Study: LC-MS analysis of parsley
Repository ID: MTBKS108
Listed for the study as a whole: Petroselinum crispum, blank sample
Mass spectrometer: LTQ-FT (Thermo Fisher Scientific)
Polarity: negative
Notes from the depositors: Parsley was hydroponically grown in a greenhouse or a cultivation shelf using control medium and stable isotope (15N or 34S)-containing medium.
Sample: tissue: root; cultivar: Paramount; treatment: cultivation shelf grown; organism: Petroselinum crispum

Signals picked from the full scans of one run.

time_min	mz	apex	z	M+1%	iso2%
68.92	405.2673	8.3e3	-	-	-
68.92	706.2149	7.5e3	-	-	-
68.92	795.2568	7.4e3	-	-	-
69.01	577.2392	7.0e4	1	38	-
69.06	704.3185	2.0e4	-	-	-
69.06	668.2840	1.7e4	-	-	-
69.11	663.2683	1.0e4	-	-	-
69.11	435.2422	6.1e3	-	-	-
69.18	896.4726	1.5e4	-	-	-
69.18	449.2289	7.5e3	-	-	-
69.27	625.2069	3.0e4	-	-	-
69.27	671.2117	2.5e4	-	-	-
69.27	419.2213	7.9e3	-	-	-
69.35	483.2243	1.9e4	-	-	-
69.35	729.2546	1.5e4	1	44	-
69.35	546.2207	1.2e4	-	-	-
69.44	481.2548	2.2e4	1	24	-
69.44	435.2491	1.8e4	-	-	-
69.44	306.0762	1.3e4	-	-	-
69.54	498.2433	9.0e3	-	-	-
69.54	637.2438	8.1e3	-	-	-
69.61	609.2651	2.3e4	-	-	-
69.77	652.2899	3.1e4	-	-	-
69.77	670.3044	2.5e4	-	-	-
69.84	1265.6079	8.4e4	1	62	-
69.84	646.2790	2.3e4	-	-	-
69.84	654.2828	1.7e4	1	28	-
69.84	714.3377	1.5e4	-	-	-
69.84	606.2502	9.6e3	-	-	-
69.84	922.4850	7.4e3	-	-	-
69.90	630.2845	6.4e4	1	41	-
69.96	923.3124	6.7e4	1	53	-
69.96	781.2779	8.9e3	-	-	-
70.08	1181.5535	1.0e5	1	70	-
70.14	1151.4070	5.5e4	1	52	-
70.14	1135.4425	4.6e4	-	-	-
70.14	570.2255	2.1e4	-	-	-
70.18	288.0660	5.5e4	-	-	-
70.18	614.7395	2.7e4	-	-	-
70.18	964.8350	2.6e4	-	-	-
70.18	612.6505	2.4e4	-	-	-
70.18	675.7522	2.3e4	-	-	-
70.18	962.2720	1.9e4	-	-	-
70.18	846.0757	1.8e4	-	-	-
70.18	563.8337	1.7e4	-	-	-
70.18	548.4331	1.6e4	2	57	-
70.18	586.1944	1.4e4	-	-	-
70.18	548.4906	1.4e4	-	-	-
70.18	559.4574	9.9e3	-	-	-
70.18	549.0433	9.8e3	-	-	-
70.23	843.1036	3.7e4	-	-	-
70.23	109.6504	3.7e4	-	-	-
70.23	519.2158	3.6e4	-	-	-
70.23	562.9562	3.4e4	-	-	-
70.23	219.5063	2.4e4	-	-	-
70.23	750.2098	2.4e4	-	-	-
70.23	560.3285	2.1e4	-	-	-
70.23	1098.9696	1.9e4	-	-	-
70.23	548.0429	1.7e4	-	-	-
70.23	1096.7039	1.6e4	-	-	-
70.23	482.1062	1.5e4	-	-	-
70.23	481.1383	1.4e4	-	-	-
70.23	547.7625	1.1e4	-	-	-
70.23	646.2250	1.1e4	-	-	-
70.27	272.0887	7.6e4	-	-	-
70.27	1119.4715	5.1e4	-	-	-
70.27	611.2388	3.5e4	-	-	-
70.27	548.1000	3.3e4	1	28	-
70.27	614.7435	3.1e4	-	-	-
70.27	516.9758	3.0e4	-	-	-
70.27	1136.4542	2.9e4	-	-	-
70.27	1124.1237	2.4e4	-	-	-
70.27	962.2585	2.3e4	-	-	-
70.27	1096.9332	2.2e4	-	-	-
70.27	690.9397	2.1e4	-	-	-
70.27	959.7019	2.0e4	-	-	-
70.27	548.5226	1.6e4	-	-	-
70.27	518.4655	1.6e4	-	-	-
70.27	547.9614	1.5e4	-	-	-
70.27	549.0741	1.2e4	-	-	-
70.27	546.0257	1.2e4	-	-	-
70.27	548.6093	9.1e3	-	-	-
70.32	562.2223	4.9e4	-	-	-
70.32	254.0785	2.1e4	-	-	-
70.32	578.2198	1.0e4	-	-	-
70.38	648.1717	2.4e4	-	-	-
70.38	632.1991	1.4e4	-	-	-
70.38	586.2014	1.0e4	-	-	-
70.44	449.2288	2.4e4	-	-	-
70.51	389.2448	2.6e4	-	-	-
70.59	644.2993	1.4e4	-	-	-
70.68	289.1838	1.3e4	-	-	-
70.68	653.2742	8.7e3	-	-	-
70.84	641.2017	5.8e4	1	39	13
70.84	687.2081	1.5e4	-	-	-
70.84	743.2321	1.3e4	1	50	-
70.94	604.2314	9.5e3	-	-	-
70.94	714.3427	8.6e3	-	-	-
71.03	575.2777	4.1e4	-	-	-
71.03	562.2216	1.4e4	-	-	-
71.09	752.2323	1.7e4	-	-	-
71.09	686.1843	1.1e4	-	-	-
71.16	501.1550	2.6e4	-	-	-
71.16	547.1607	2.6e4	-	-	-
71.16	564.1516	7.8e3	-	-	-
71.16	964.8390	7.2e3	-	-	-
71.26	710.3089	1.5e4	-	-	-
71.26	1129.4779	1.3e4	-	-	-
71.26	1101.3633	7.8e3	-	-	-
71.38	594.2484	7.5e4	1	33	8
71.38	630.2840	3.0e4	1	35	-
71.38	649.1397	1.4e4	-	-	-
71.48	221.0930	3.2e4	-	-	-
71.48	563.2629	6.8e3	-	-	-
71.48	955.3325	6.2e3	-	-	-
71.57	589.2951	4.7e4	1	38	-
71.57	675.3591	3.2e4	-	-	-
71.57	804.4002	2.0e4	-	-	-
71.57	1087.3896	1.6e4	1	60	19
71.57	517.7208	6.8e3	-	-	-
71.73	405.2670	9.0e3	-	-	-
71.73	483.2234	7.5e3	-	-	-
71.81	577.2393	1.8e4	-	-	-
71.81	459.2053	7.1e3	-	-	-
71.88	449.2287	4.5e4	1	29	-
71.88	592.2680	1.5e4	1	30	-
71.93	560.2426	6.2e4	1	25	-
71.93	403.2260	1.3e4	-	-	-
71.93	512.1772	6.8e3	-	-	-
71.93	419.2207	6.3e3	-	-	-
72.01	387.2285	1.0e5	1	23	-
72.01	606.2461	9.0e3	-	-	-
72.09	590.9686	7.3e3	-	-	-
72.17	547.1604	1.1e4	-	-	-
72.17	591.2560	8.1e3	-	-	-
72.17	577.2777	6.6e3	-	-	-
72.24	401.2081	3.0e4	1	26	-
72.24	374.1460	8.1e3	-	-	-
72.24	417.2066	6.8e3	-	-	-
72.30	495.2335	6.8e3	-	-	-
72.35	533.1814	1.4e4	-	-	-
72.35	563.1395	6.3e3	-	-	-
72.40	952.4758	2.3e4	1	59	-
72.40	579.2244	1.5e4	-	-	-
72.45	623.1914	1.4e4	-	-	-
72.45	937.3058	1.3e4	1	62	-
72.45	669.1947	9.4e3	-	-	-
72.45	403.2500	7.7e3	-	-	-
72.45	609.1433	6.9e3	-	-	-
72.62	405.2394	6.9e4	1	26	5
72.62	407.2837	6.8e3	-	-	-
72.62	743.2695	6.7e3	-	-	-
72.75	531.2799	3.2e4	1	34	-
72.75	528.2706	9.0e3	-	-	-
72.75	517.7221	6.8e3	-	-	-
72.85	953.3227	2.2e4	1	57	18
72.95	721.3635	5.7e4	1	40	-
72.95	203.0712	9.1e3	-	-	-
72.95	387.1140	7.8e3	-	-	-
73.01	606.2849	3.2e4	-	-	-
73.01	687.2082	3.0e4	-	-	-
73.01	539.1254	1.9e4	-	-	-
73.01	549.1525	1.8e4	-	-	-
73.01	562.9562	1.6e4	-	-	-
73.01	516.9739	1.5e4	-	-	-
73.01	1120.6094	1.5e4	-	-	-
73.01	1127.6606	1.2e4	-	-	-
73.01	673.2228	1.2e4	-	-	-
73.01	483.7266	8.8e3	-	-	-
73.01	727.2289	8.1e3	-	-	-
73.09	1060.2140	1.1e5	1	70	-
73.09	297.0764	6.2e4	1	21	-
73.09	854.1432	4.9e4	1	58	-
73.09	641.2016	4.3e4	-	-	-
73.09	380.1133	3.4e4	-	-	-
73.09	750.2086	2.2e4	-	-	-
73.09	614.7490	2.0e4	-	-	-
73.09	517.7194	2.0e4	-	-	-
73.09	612.6504	2.0e4	-	-	-
73.09	967.4412	1.9e4	-	-	-
73.09	747.0863	1.9e4	-	-	-
73.09	962.2498	1.8e4	-	-	-
73.09	314.0667	1.6e4	-	-	-
73.09	561.1987	1.2e4	-	-	-
73.09	479.8518	1.1e4	-	-	-
73.09	397.0009	1.1e4	-	-	-
73.18	287.0478	4.8e4	1	22	24
73.18	844.1111	2.4e4	-	-	-
73.18	519.2164	2.2e4	-	-	-
73.18	677.0316	1.6e4	-	-	-
73.26	357.2180	5.2e4	-	-	-
73.26	653.2848	3.8e4	-	-	-
73.39	293.1759	2.6e4	-	-	-
73.46	548.2415	1.5e4	-	-	-
73.54	399.1079	2.2e4	-	-	-
73.60	953.3196	1.6e4	1	56	-
73.60	446.2365	7.3e3	-	-	-
73.66	907.3174	1.1e4	-	-	-
73.66	405.2677	1.0e4	-	-	-
73.73	644.3004	5.8e4	1	42	-
73.73	474.2621	1.9e4	-	-	-
73.73	608.2628	1.7e4	1	34	-
73.80	824.4148	4.7e4	1	53	16
73.80	594.2483	1.2e4	-	-	-
73.87	403.2246	1.4e4	-	-	-
73.87	441.2126	8.4e3	-	-	-
74.02	630.2842	3.3e4	1	34	14
74.02	728.3574	8.2e3	-	-	-
74.10	955.3173	2.8e4	1	64	-
74.10	468.2338	1.3e4	-	-	-
74.16	811.4852	6.2e4	1	50	21
74.16	534.2822	1.8e4	1	24	-
74.16	391.2226	1.5e4	-	-	-
74.16	749.3015	1.0e4	-	-	-
74.16	587.3183	9.8e3	-	-	-
74.16	451.2440	9.1e3	-	-	-
74.16	361.2495	7.3e3	-	-	-
74.22	1249.4008	1.2e4	-	-	-
74.22	871.4623	1.0e4	-	-	-
74.28	768.4246	2.8e4	1	40	-
74.33	362.1791	8.0e4	1	22	-
74.33	725.3645	2.2e4	-	-	-
74.33	544.2575	9.1e3	-	-	-
74.33	241.1594	6.3e3	-	-	-
74.39	465.1594	8.2e3	-	-	-
74.39	491.2227	7.8e3	-	-	-
74.48	697.2276	8.8e4	1	46	-
74.48	415.2230	6.7e3	-	-	-
74.56	618.2482	4.2e4	1	35	-
74.56	1001.3074	1.8e4	-	-	-
74.56	698.3457	1.7e4	-	-	-
74.56	973.2809	1.4e4	-	-	-
74.56	974.2960	9.5e3	-	-	-
74.56	531.1645	8.6e3	-	-	-
74.64	757.2467	1.2e4	-	-	-
74.73	711.2443	1.1e4	-	-	-
74.80	357.2180	9.5e4	1	22	-
74.80	905.3011	6.3e4	1	59	21
74.80	420.2143	1.6e4	-	-	-
74.80	486.2609	1.2e4	-	-	-
74.80	393.1941	9.7e3	-	-	-
74.86	303.1994	1.2e4	-	-	-
74.92	937.3062	8.5e4	1	65	-
74.98	175.0247	5.4e4	1	7	-
74.98	867.3792	4.6e4	1	50	-
74.98	564.2374	4.2e4	1	25	-
74.98	714.3417	2.2e4	1	39	-
74.98	474.2619	1.9e4	1	26	-
74.98	639.1859	1.4e4	-	-	-
74.98	373.1656	1.0e4	-	-	-
74.98	517.7196	7.7e3	-	-	-
75.05	594.2545	1.1e5	1	36	8
75.05	394.9755	9.1e4	1	10	-
75.05	480.1960	1.3e4	-	-	-
75.05	638.9515	1.3e4	-	-	-
75.19	763.4262	7.8e4	1	48	-
75.19	809.4336	2.2e4	1	47	-
75.19	817.2448	8.6e3	-	-	-
75.27	891.3195	2.7e4	-	-	-
75.27	450.2614	1.8e4	-	-	-
75.27	405.2669	1.1e4	-	-	-
75.39	856.2793	3.1e4	1	54	-
75.39	229.0870	2.8e4	-	-	-
75.39	811.1936	1.8e4	-	-	-
75.39	433.2338	1.4e4	-	-	-
75.39	795.2208	1.2e4	-	-	-
75.39	962.2503	8.2e3	-	-	-
75.46	435.2497	7.1e4	1	24	-
75.46	357.2181	4.3e4	1	24	-
75.46	790.2333	2.9e4	1	41	-
75.46	452.2400	2.4e4	-	-	-
75.46	955.3173	2.4e4	1	53	21
75.46	763.2143	1.8e4	1	44	-
75.46	827.1621	1.5e4	-	-	-
75.46	749.2198	1.2e4	-	-	-
75.46	1161.4347	9.2e3	-	-	-
75.54	1120.6242	6.3e3	-	-	-
75.54	673.2310	6.1e3	-	-	-
75.71	625.2081	3.6e4	-	-	-
75.71	474.2620	1.1e4	-	-	-
75.81	806.4167	8.7e4	1	40	-
75.81	713.3517	3.5e4	1	30	33
75.81	740.3697	3.4e4	1	46	-
75.81	671.2126	1.6e4	-	-	-
75.89	891.3251	3.5e4	1	54	-
75.89	725.2208	1.0e4	-	-	-
75.95	1111.5709	1.0e5	1	60	24
75.95	853.4106	1.4e4	-	-	-
76.00	562.0762	9.8e3	-	-	-
76.00	967.4248	9.1e3	-	-	-
76.00	959.6940	7.4e3	-	-	-
76.04	997.4445	1.6e4	-	-	-
76.04	843.1056	1.3e4	-	-	-
76.04	562.9561	9.9e3	-	-	-
76.04	537.1969	8.4e3	-	-	-
76.04	563.8381	8.2e3	-	-	-
76.04	747.1005	7.6e3	-	-	-
76.09	920.2911	3.6e4	1	53	26
76.09	996.4233	3.1e4	-	-	-
76.09	373.1658	2.9e4	-	-	-
76.09	567.2080	2.9e4	1	27	-
76.09	930.3755	2.8e4	1	56	-
76.09	657.3273	2.2e4	-	-	-
76.09	951.3447	1.2e4	-	-	-
76.09	563.1440	1.1e4	-	-	-
76.09	389.1968	1.0e4	-	-	-
76.09	371.1850	6.8e3	-	-	-
76.09	501.1752	6.3e3	-	-	-
76.14	517.7204	1.3e4	-	-	-
76.14	964.8387	1.1e4	-	-	-
76.14	329.1757	1.1e4	-	-	-
76.14	750.2124	1.1e4	-	-	-
76.14	610.5698	8.5e3	-	-	-
76.14	673.2219	8.3e3	-	-	-
76.14	547.1806	7.9e3	-	-	-
76.14	747.0907	7.4e3	-	-	-
76.21	1148.4505	3.9e4	-	-	-
76.28	593.2675	1.2e4	-	-	-
76.37	548.2440	2.5e4	-	-	-
76.37	696.3307	1.9e4	-	-	-
76.37	776.2526	1.1e4	-	-	-
76.37	749.2368	8.1e3	-	-	-
76.51	955.3168	4.7e4	1	52	-
76.51	763.4260	3.2e4	1	43	-
76.59	579.1899	6.9e3	-	-	-
76.66	813.2552	2.0e4	1	53	-
76.66	859.2570	1.9e4	1	42	-
76.66	402.1920	7.5e3	-	-	-
76.66	757.3420	6.9e3	-	-	-
76.74	838.3923	1.5e4	-	-	-
76.74	279.1597	1.5e4	-	-	-
76.74	954.3040	1.0e4	-	-	-
76.80	562.3146	4.0e4	1	32	-
76.80	403.2511	9.0e3	-	-	-
76.80	1265.3794	6.6e3	-	-	-
76.89	728.3575	2.9e4	-	-	-
76.89	534.2797	6.5e3	-	-	-
76.97	451.2438	1.2e4	-	-	-
76.97	468.2333	6.9e3	-	-	-
77.14	433.2333	1.4e4	-	-	-
77.14	625.2060	1.0e4	-	-	-
77.14	669.1968	7.6e3	-	-	-
77.14	903.2830	7.5e3	-	-	-
77.20	664.2541	2.5e4	1	39	-
77.20	696.3323	2.2e4	1	51	15
77.32	677.3740	3.3e4	1	38	-
77.32	806.4165	1.8e4	-	-	-
77.32	713.3464	9.6e3	-	-	-
77.32	447.1334	6.9e3	-	-	-
77.39	533.2961	6.4e4	1	29	-
77.39	509.2505	1.2e4	-	-	-
77.39	518.2526	6.7e3	-	-	-
77.46	937.3057	2.6e4	1	54	-
77.61	953.3029	1.5e4	-	-	-
77.61	512.2987	9.0e3	-	-	-
77.68	433.2340	1.5e4	-	-	-
77.77	401.2084	1.6e4	1	28	-
77.84	386.1973	2.4e4	-	-	-
77.99	417.2395	3.5e4	1	23	-
77.99	463.2441	1.2e4	-	-	-
77.99	982.3163	6.4e3	-	-	-
78.06	688.2021	5.0e4	1	36	-
78.06	487.1391	4.6e4	1	27	-
78.06	661.1839	3.8e4	1	43	41
78.06	725.1291	7.8e3	-	-	-
78.06	962.2566	6.8e3	-	-	-
78.13	1251.4226	6.4e4	-	-	-
78.13	754.2498	4.9e4	1	53	-
78.13	696.3326	2.2e4	1	48	-
78.13	728.3583	2.2e4	1	44	-
78.13	984.4329	2.1e4	-	-	-
78.13	1124.1320	6.4e3	-	-	-
78.20	496.1818	1.1e5	1	27	4
78.20	469.1627	7.1e4	1	23	32
78.20	433.1861	5.9e4	1	25	-
78.20	479.1918	4.0e4	-	-	-
78.20	562.3148	3.6e4	1	31	-
78.20	357.2181	3.5e4	1	18	-
78.20	562.2284	2.8e4	1	29	-
78.20	175.0247	1.5e4	-	-	-
78.20	395.1909	7.1e3	-	-	-
78.27	420.2140	4.7e4	1	18	-
78.27	393.1946	2.2e4	-	-	-
78.27	486.2607	1.4e4	-	-	-
78.35	834.5029	7.2e4	-	-	-
78.35	910.4687	5.0e4	1	57	-
78.35	269.1311	6.2e3	-	-	-
78.45	935.2910	9.9e4	1	59	22
78.45	953.3011	2.8e4	-	-	-
78.45	544.2655	9.5e3	-	-	-
78.45	519.2147	9.0e3	-	-	-
78.45	612.6500	7.1e3	-	-	-
78.45	748.6502	6.5e3	-	-	-
78.55	279.2329	4.8e4	-	-	-
78.55	658.3558	3.0e4	1	32	-
78.55	560.2381	9.6e3	-	-	-
78.55	964.8350	9.5e3	-	-	-
78.65	878.4927	9.7e4	1	51	19
78.65	1249.4028	3.7e4	-	-	-
78.65	387.1920	2.3e4	-	-	-
